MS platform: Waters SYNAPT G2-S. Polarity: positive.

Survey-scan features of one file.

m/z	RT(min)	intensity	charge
489.211	8.36	6.1e2	-
379.136	8.36	5.4e2	-
598.318	8.36	4.8e2	-
1055.295	8.36	8.0e2	-
368.181	8.36	7.2e2	-
505.234	8.36	6.9e2	-
409.199	8.36	4.9e2	-
336.226	8.36	4.5e2	-
835.232	8.37	8.3e2	-
170.977	8.37	6.2e2	-
439.214	8.37	6.1e2	-
169.134	8.37	5.7e2	-
592.248	8.37	5.6e2	-
246.078	8.37	5.4e2	-
503.210	8.38	5.4e2	-
648.288	8.39	5.3e2	-
347.135	8.39	9.0e2	-
270.145	8.39	7.7e2	-
260.093	8.39	5.7e2	-
556.241	8.39	5.4e2	-
1130.314	8.39	5.3e2	-
341.181	8.39	5.1e2	-
454.160	8.39	4.9e2	-
440.203	8.39	4.7e2	-
471.178	8.39	7.3e2	-
334.133	8.39	6.2e2	-
528.264	8.39	5.5e2	-
405.164	8.39	5.2e2	-
236.091	8.40	6.1e2	-
473.134	8.40	6.0e2	-
410.181	8.40	4.7e2	-
360.147	8.40	4.7e2	-
159.047	8.40	8.4e2	-
251.039	8.40	6.0e2	-
343.132	8.40	5.0e2	-
615.209	8.40	4.8e2	-
1129.311	8.41	6.4e2	-
163.076	8.41	6.0e2	-
449.202	8.41	5.8e2	-
278.102	8.41	5.6e2	-
386.192	8.41	5.0e2	-
560.228	8.41	4.5e2	-
440.219	8.43	6.1e2	-
910.252	8.43	5.6e2	-
374.144	8.43	6.9e2	-
188.147	8.43	6.8e2	-
347.130	8.43	5.6e2	-
489.205	8.43	9.5e2	-
416.155	8.43	8.0e2	-
1057.290	8.43	6.4e2	-
128.071	8.43	5.8e2	-
412.217	8.43	5.5e2	-
227.091	8.43	4.5e2	-
241.272	8.44	5.7e2	-
1054.293	8.45	8.5e2	-
415.172	8.45	8.1e2	-
352.215	8.45	7.5e2	-
983.275	8.45	7.3e2	-
338.145	8.45	7.2e2	-
297.144	8.45	7.1e2	-
836.235	8.45	6.0e2	-
521.210	8.45	6.1e2	-
122.082	8.45	5.9e2	-
533.242	8.45	5.5e2	-
333.144	8.45	5.2e2	-
418.160	8.45	4.9e2	-
1131.302	8.45	4.9e2	-
326.377	8.46	9.2e2	-
611.182	8.46	6.1e2	-
361.145	8.46	4.7e2	-
386.187	8.46	4.6e2	-
152.107	8.47	7.0e2	-
489.187	8.47	5.9e2	-
506.275	8.47	5.2e2	-
520.236	8.47	4.5e2	-
761.217	8.47	8.8e2	-
275.105	8.47	6.5e2	-
279.133	8.47	6.4e2	-
340.230	8.47	6.0e2	-
449.195	8.47	5.8e2	-
521.219	8.47	5.4e2	-
462.188	8.47	5.4e2	-
440.198	8.47	4.6e2	-
376.099	8.47	4.6e2	-
403.148	8.48	4.7e2	-
290.104	8.48	8.2e2	-
224.128	8.48	6.8e2	-
1055.303	8.48	6.8e2	-
528.197	8.48	6.6e2	-
397.142	8.48	5.7e2	-
544.170	8.48	5.1e2	-
374.140	8.48	5.1e2	-
286.073	8.48	4.7e2	-
433.180	8.48	4.7e2	-
180.102	8.50	9.0e2	-
240.232	8.50	8.3e2	-
510.255	8.50	7.4e2	-
360.126	8.50	5.6e2	-
316.120	8.50	4.6e2	-
652.333	8.50	4.6e2	-
550.247	8.50	6.4e2	-
163.075	8.50	6.0e2	-
1058.290	8.50	5.9e2	-
556.241	8.50	5.8e2	-
294.143	8.50	5.6e2	-
564.265	8.50	5.5e2	-
532.237	8.52	8.5e2	-
338.163	8.52	7.5e2	-
412.220	8.52	6.3e2	-
652.327	8.52	6.2e2	-
557.226	8.52	6.1e2	-
277.120	8.52	4.6e2	-
236.091	8.53	5.9e2	-
261.078	8.57	5.6e2	-
505.237	8.57	7.1e2	-
312.155	8.57	6.8e2	-
344.117	8.57	5.0e2	-
527.280	8.58	6.9e2	-
334.135	8.58	5.8e2	-
111.092	8.60	9.1e2	-
363.160	8.60	7.8e2	-
457.160	8.60	5.9e2	-
347.314	8.60	6.0e2	-
139.123	8.60	4.9e2	-
176.073	8.60	4.6e2	-
303.089	8.61	7.3e2	-
386.190	8.61	6.0e2	-
254.121	8.61	4.8e2	-
418.171	8.61	6.2e2	-
181.087	8.61	5.6e2	-
361.141	8.62	7.3e2	-
983.280	8.63	7.7e2	-
568.393	8.63	5.8e2	-
507.220	8.63	5.5e2	-
332.114	8.63	5.0e2	-
436.216	8.63	4.7e2	-
231.068	8.63	4.5e2	-
454.163	8.64	5.2e2	-
557.232	8.65	4.7e2	-
355.068	8.65	4.5e2	-
449.198	8.65	7.2e2	-
181.086	8.65	6.9e2	-
135.044	8.65	6.3e2	-
374.147	8.65	6.2e2	-
440.203	8.65	5.8e2	-
287.093	8.65	4.9e2	-
294.142	8.65	4.8e2	-
762.217	8.65	4.5e2	-
290.106	8.66	5.8e2	-
476.207	8.66	4.6e2	-
309.008	8.67	5.0e2	-
349.328	8.68	6.8e2	-
521.209	8.68	5.4e2	-
505.239	8.68	4.7e2	-
437.202	8.69	5.9e2	-
333.142	8.69	5.3e2	-
674.312	8.69	5.0e2	-
316.121	8.69	4.9e2	-
328.122	8.70	5.9e2	-
202.180	8.70	4.5e2	-
467.231	8.71	5.0e2	-
462.196	8.71	4.6e2	-
361.138	8.71	4.6e2	-
277.087	8.71	4.6e2	-
195.122	8.72	7.5e2	-
489.194	8.72	6.7e2	-
433.168	8.72	5.4e2	-
330.096	8.72	4.7e2	-
555.295	8.72	6.6e2	-
983.289	8.72	4.6e2	-
401.142	8.72	4.5e2	-
1056.291	8.73	8.9e2	-
577.251	8.74	7.4e2	-
489.208	8.74	7.3e2	-
162.113	8.74	7.1e2	-
277.118	8.74	6.5e2	-
230.248	8.74	6.2e2	-
981.261	8.74	5.2e2	-
183.085	8.77	7.6e2	-
412.218	8.77	7.4e2	-
349.328	8.77	7.1e2	-
163.042	8.77	4.7e2	-
341.182	8.79	5.3e2	-
325.211	8.80	6.3e2	-
285.334	8.80	4.8e2	-
577.257	8.81	8.1e2	-
325.214	8.81	4.7e2	-
550.251	8.82	6.6e2	-
316.121	8.82	5.8e2	-
982.288	8.82	4.8e2	-
431.164	8.82	4.7e2	-
572.231	8.83	8.9e2	-
180.102	8.83	8.3e2	-
276.089	8.83	6.5e2	-
480.218	8.83	6.0e2	-
195.120	8.84	7.3e2	-
556.243	8.84	6.0e2	-
195.122	8.85	7.8e2	-
242.283	8.85	7.7e2	-
592.249	8.85	6.7e2	-
344.115	8.85	5.5e2	-
128.071	8.85	5.3e2	-
544.173	8.85	4.8e2	-
520.241	8.86	4.9e2	-
110.071	8.86	4.5e2	-
503.217	8.86	6.4e2	-
984.276	8.86	5.7e2	-
132.078	8.86	5.2e2	-
418.169	8.86	5.2e2	-
486.188	8.87	6.6e2	-
330.101	8.87	5.1e2	-
352.218	8.87	5.0e2	-
155.090	8.88	5.2e2	-
489.195	8.89	7.7e2	-
363.160	8.89	7.1e2	-
528.202	8.89	5.7e2	-
410.181	8.89	5.3e2	-
182.094	8.89	4.9e2	-
339.229	8.90	7.9e2	-
434.199	8.90	6.4e2	-
983.275	8.90	6.1e2	-
303.107	8.90	5.6e2	-
674.313	8.90	5.2e2	-
669.354	8.90	4.7e2	-
523.245	8.91	5.1e2	-
577.257	8.94	8.0e2	-
416.151	8.94	6.5e2	-
436.181	8.94	5.6e2	-
251.040	8.94	4.6e2	-
180.101	8.94	8.8e2	-
326.378	8.94	8.7e2	-
603.279	8.94	7.8e2	-
529.889	8.94	7.4e2	-
254.121	8.94	6.2e2	-
910.258	8.94	5.6e2	-
560.241	8.95	6.6e2	-
297.145	8.95	6.1e2	-
375.155	8.95	5.0e2	-
405.166	8.95	8.4e2	-
752.234	8.95	6.9e2	-
471.182	8.95	6.1e2	-
528.264	8.95	5.1e2	-
506.277	8.95	4.7e2	-
723.365	8.96	7.7e2	-
433.182	8.96	4.8e2	-
440.211	8.97	6.8e2	-
278.103	8.97	6.1e2	-
326.206	8.97	5.5e2	-
396.192	8.97	5.1e2	-
345.087	8.97	4.8e2	-
272.094	8.98	8.9e2	-
349.329	8.98	7.3e2	-
521.211	8.98	5.0e2	-
485.204	8.98	7.7e2	1
462.206	8.98	7.4e2	-
452.203	8.98	6.3e2	-
533.245	8.98	6.1e2	-
227.110	8.98	5.5e2	-
537.266	8.99	9.2e2	-
233.048	8.99	6.9e2	-
1129.310	8.99	4.5e2	-
434.195	9.00	6.5e2	-
516.244	9.00	5.2e2	-
546.917	9.03	7.5e2	-
329.108	9.03	7.0e2	-
153.113	9.03	4.8e2	-
150.103	9.03	6.2e2	-
109.076	9.03	4.5e2	-
169.133	9.05	4.7e2	-
324.154	9.06	9.4e2	-
415.173	9.06	7.4e2	-
550.245	9.06	5.0e2	-
909.255	9.07	8.8e2	-
487.508	9.07	7.8e2	-
1055.302	9.07	7.3e2	1
416.155	9.07	7.1e2	-
581.286	9.07	5.6e2	-
401.144	9.07	5.1e2	-
386.193	9.07	5.0e2	-
433.170	9.07	4.5e2	-
670.346	9.08	4.6e2	-
648.286	9.11	4.6e2	-
652.330	9.11	7.2e2	-
276.092	9.11	6.4e2	-
418.152	9.11	5.7e2	-
146.093	9.11	4.8e2	-
505.236	9.12	8.0e2	-
374.143	9.12	6.7e2	-
275.105	9.12	6.3e2	-
983.264	9.12	6.2e2	-
467.233	9.12	5.6e2	-
341.242	9.13	8.0e2	-
503.215	9.13	6.9e2	-
701.314	9.13	6.8e2	-
347.135	9.13	6.3e2	-
437.202	9.13	6.2e2	-
480.223	9.13	5.6e2	-
191.072	9.13	5.6e2	-
170.082	9.13	5.1e2	-
360.127	9.13	4.5e2	-
188.147	9.13	7.0e2	-
297.143	9.13	5.5e2	-
621.291	9.13	4.9e2	-
685.195	9.13	4.8e2	-
710.204	9.15	4.5e2	-
418.167	9.15	7.0e2	-
592.246	9.15	5.4e2	-
292.123	9.15	5.2e2	-
762.220	9.15	5.1e2	-
476.200	9.15	4.7e2	-
328.124	9.16	6.0e2	-
599.301	9.16	4.9e2	-
452.203	9.17	6.0e2	-
303.107	9.17	5.9e2	-
409.200	9.17	5.1e2	-
1131.312	9.17	5.0e2	-
330.099	9.17	4.8e2	-
430.152	9.17	8.3e2	-
457.228	9.17	7.9e2	-
294.144	9.17	6.0e2	-
241.274	9.17	5.0e2	-
152.107	9.17	6.7e2	-
450.173	9.17	4.9e2	-
836.231	9.17	4.8e2	-
135.044	9.17	4.7e2	-
260.093	9.18	5.3e2	-
338.162	9.19	7.8e2	-
396.195	9.19	5.7e2	-
794.401	9.19	5.1e2	-
529.890	9.19	4.5e2	-
418.174	9.20	5.8e2	-
611.184	9.20	5.6e2	-
227.003	9.20	4.6e2	-
493.330	9.20	7.1e2	-
124.076	9.20	5.9e2	-
604.278	9.20	5.1e2	-
701.318	9.20	5.1e2	-
347.130	9.20	4.9e2	-
528.198	9.21	7.3e2	-
507.215	9.21	6.1e2	-
290.104	9.21	5.9e2	-
316.121	9.21	5.3e2	-
910.256	9.21	5.0e2	-
246.078	9.21	4.8e2	-
410.181	9.21	4.6e2	-
1054.280	9.22	4.9e2	-
794.407	9.23	5.3e2	-
533.232	9.23	4.6e2	-
439.218	9.23	8.5e2	-
381.168	9.23	5.7e2	-
544.170	9.23	5.6e2	-
621.285	9.23	4.8e2	-
330.103	9.23	4.6e2	-
352.215	9.24	8.7e2	-
381.079	9.24	7.9e2	-
572.226	9.24	6.4e2	-
434.200	9.24	5.9e2	-
297.180	9.24	5.4e2	-
464.300	9.27	5.3e2	-
349.327	9.27	4.9e2	-
696.363	9.29	6.5e2	-
643.270	9.29	5.8e2	-
304.084	9.30	9.4e2	-
564.266	9.30	6.0e2	-
501.203	9.30	5.3e2	-
751.235	9.31	8.5e2	-
409.177	9.31	6.6e2	-
279.133	9.31	6.0e2	-
454.159	9.31	4.7e2	-
652.330	9.32	8.0e2	-
526.348	9.32	7.0e2	-
560.234	9.32	6.6e2	-
155.089	9.32	4.8e2	-
599.234	9.33	7.2e2	-
526.344	9.33	4.7e2	-
480.224	9.33	4.5e2	-
386.263	9.33	4.5e2	-
505.234	9.34	6.5e2	-
761.217	9.34	9.3e2	-
270.143	9.34	7.9e2	-
590.424	9.34	5.0e2	-
476.205	9.34	4.9e2	-
332.114	9.34	4.8e2	-
145.098	9.34	4.6e2	-
675.317	9.34	4.5e2	-
533.235	9.35	5.7e2	-
506.277	9.35	5.6e2	-
560.249	9.35	5.3e2	-
285.335	9.35	5.2e2	-
574.247	9.35	4.6e2	-
696.365	9.36	8.3e2	-
610.183	9.36	8.3e2	-
471.178	9.36	7.4e2	-
303.090	9.36	6.8e2	-
478.314	9.36	5.3e2	-
227.109	9.36	5.2e2	-
445.185	9.36	4.8e2	-
230.248	9.36	4.7e2	-
528.264	9.36	9.3e2	-
1057.287	9.36	5.5e2	-
